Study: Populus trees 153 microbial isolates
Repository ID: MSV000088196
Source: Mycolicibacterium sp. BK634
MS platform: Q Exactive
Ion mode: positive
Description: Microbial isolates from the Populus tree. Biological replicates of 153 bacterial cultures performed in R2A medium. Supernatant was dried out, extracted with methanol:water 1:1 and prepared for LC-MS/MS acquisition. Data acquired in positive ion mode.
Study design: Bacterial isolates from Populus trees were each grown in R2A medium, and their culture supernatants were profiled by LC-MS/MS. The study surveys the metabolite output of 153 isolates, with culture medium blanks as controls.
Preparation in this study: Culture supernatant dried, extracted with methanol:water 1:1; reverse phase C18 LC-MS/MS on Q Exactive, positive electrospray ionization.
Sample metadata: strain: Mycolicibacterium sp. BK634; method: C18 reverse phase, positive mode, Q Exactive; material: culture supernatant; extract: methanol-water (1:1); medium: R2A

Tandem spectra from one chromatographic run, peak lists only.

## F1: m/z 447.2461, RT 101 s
330.1664 0.05
247.1293 0.10
230.1223 0.06
229.1187 1.00
211.1080 0.05
201.1236 0.38
183.1131 0.24
174.1320 0.04
173.1287 0.77
129.1024 0.03
118.0864 0.04
101.0711 0.03

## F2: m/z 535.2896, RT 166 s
307.1404 0.16
279.1457 0.06
263.1507 0.13
236.1596 0.02
235.1557 0.30
230.1586 0.07
229.1551 1.00
213.1236 0.02
183.1494 0.02
166.0614 0.03
150.0664 0.15
129.1024 0.05
122.0714 0.04
120.0809 0.03
110.0714 0.03

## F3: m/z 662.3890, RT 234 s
391.2538 0.04
390.2505 0.34
362.2554 0.07
342.2393 0.06
279.1454 0.02
278.1699 0.10
277.1663 1.00
250.1750 0.03
249.1713 0.33
235.1278 0.03
234.1241 0.45
229.1550 0.09
211.1444 0.02

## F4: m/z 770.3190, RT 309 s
770.3199 1.00
753.3134 0.01
752.3093 0.03
726.2941 0.01
651.3031 0.01
650.2988 0.04
625.2458 0.01
593.2773 0.03
584.2313 0.01
567.2615 0.04
540.1926 0.02
531.2405 0.01
522.2383 0.01
513.2003 0.02
512.1979 0.16
494.1873 0.03
327.1497 0.02
309.1390 0.01

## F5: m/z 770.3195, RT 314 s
770.3199 1.00
759.7914 0.01
753.3148 0.01
752.3087 0.03
727.2944 0.01
726.2941 0.02
650.2996 0.04
625.2474 0.01
593.2780 0.02
567.2617 0.03
540.1937 0.02
513.2026 0.03
512.1980 0.17
510.4894 0.01
494.1883 0.03
327.1499 0.02
309.1395 0.01
198.7699 0.01

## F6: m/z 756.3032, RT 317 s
756.3041 1.00
738.2932 0.01
724.2783 0.01
712.2779 0.01
637.2854 0.01
636.2824 0.07
580.2650 0.01
579.2617 0.06
563.2304 0.03
553.2455 0.03
544.1879 0.01
527.1801 0.01
526.1779 0.02
499.1859 0.03
498.1824 0.17
484.1677 0.01
475.1779 0.01
466.1564 0.01

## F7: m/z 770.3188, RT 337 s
770.3198 1.00
752.3078 0.01
738.2946 0.01
726.2932 0.01
651.3032 0.01
650.2985 0.06
594.2803 0.01
593.2780 0.04
584.2308 0.01
577.2458 0.03
567.2612 0.02
566.2176 0.01
558.2046 0.01
540.1929 0.02
513.2011 0.02
512.1978 0.15
498.1824 0.01
480.1710 0.01

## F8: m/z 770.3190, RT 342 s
770.3199 1.00
738.2916 0.01
726.2947 0.02
651.3018 0.01
650.2986 0.06
625.2487 0.01
593.2777 0.04
593.2361 0.01
577.2457 0.03
567.2609 0.03
558.2047 0.01
540.1932 0.03
539.2680 0.01
513.2022 0.02
512.1980 0.15
510.4896 0.01
498.1828 0.01
480.1703 0.01

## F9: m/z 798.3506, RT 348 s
798.3513 1.00
781.3437 0.01
780.3416 0.02
754.3271 0.02
678.3298 0.03
653.2770 0.01
621.3081 0.04
595.2916 0.02
584.2316 0.01
568.2258 0.02
559.2696 0.01
541.2325 0.02
540.2691 0.01
540.2295 0.12
538.5203 0.02
522.2167 0.02
355.1816 0.01
337.1710 0.05

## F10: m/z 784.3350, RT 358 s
784.3356 1.00
752.3101 0.01
740.3091 0.02
684.5453 0.01
665.3165 0.01
664.3140 0.07
657.4333 0.01
607.2914 0.04
591.2620 0.02
581.2769 0.03
572.2200 0.01
556.2338 0.01
554.2098 0.02
527.2176 0.02
526.2137 0.14
512.1992 0.02
273.8338 0.01
123.0806 0.01

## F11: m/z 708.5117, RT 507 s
664.4567 0.04
663.4550 0.15
608.3956 0.15
607.3920 0.60
567.4987 0.02
552.3326 0.24
551.3290 1.00
496.2690 0.10
495.2665 0.70
439.2041 0.05
123.0806 0.03

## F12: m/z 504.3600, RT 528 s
459.3023 0.09
404.2435 0.08
403.2402 0.51
348.1809 0.15
347.1775 1.00
291.1146 0.10
137.0962 0.03
123.0804 0.07
111.0804 0.03
109.0649 0.03
101.0599 0.02

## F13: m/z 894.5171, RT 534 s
894.5180 1.00
886.1569 0.01
876.5066 0.01
850.4916 0.01
786.5506 0.01
775.5009 0.01
774.4969 0.04
717.4755 0.03
701.4458 0.01
691.4609 0.03
682.4005 0.01
664.3935 0.01
637.3970 0.01
636.3962 0.10
584.2328 0.01
405.1307 0.01
131.1422 0.01
123.0806 0.01

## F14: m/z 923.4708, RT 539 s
923.4714 0.92
906.4634 0.04
905.4588 0.08
803.4493 0.03
797.3995 0.02
778.3958 0.02
730.3936 0.02
711.3549 0.04
693.3451 0.07
666.3532 0.20
665.3497 1.00
613.1840 0.11
583.1855 0.06
401.0673 0.04
383.0574 0.10
371.0572 0.03
356.0692 0.02
355.0612 0.08
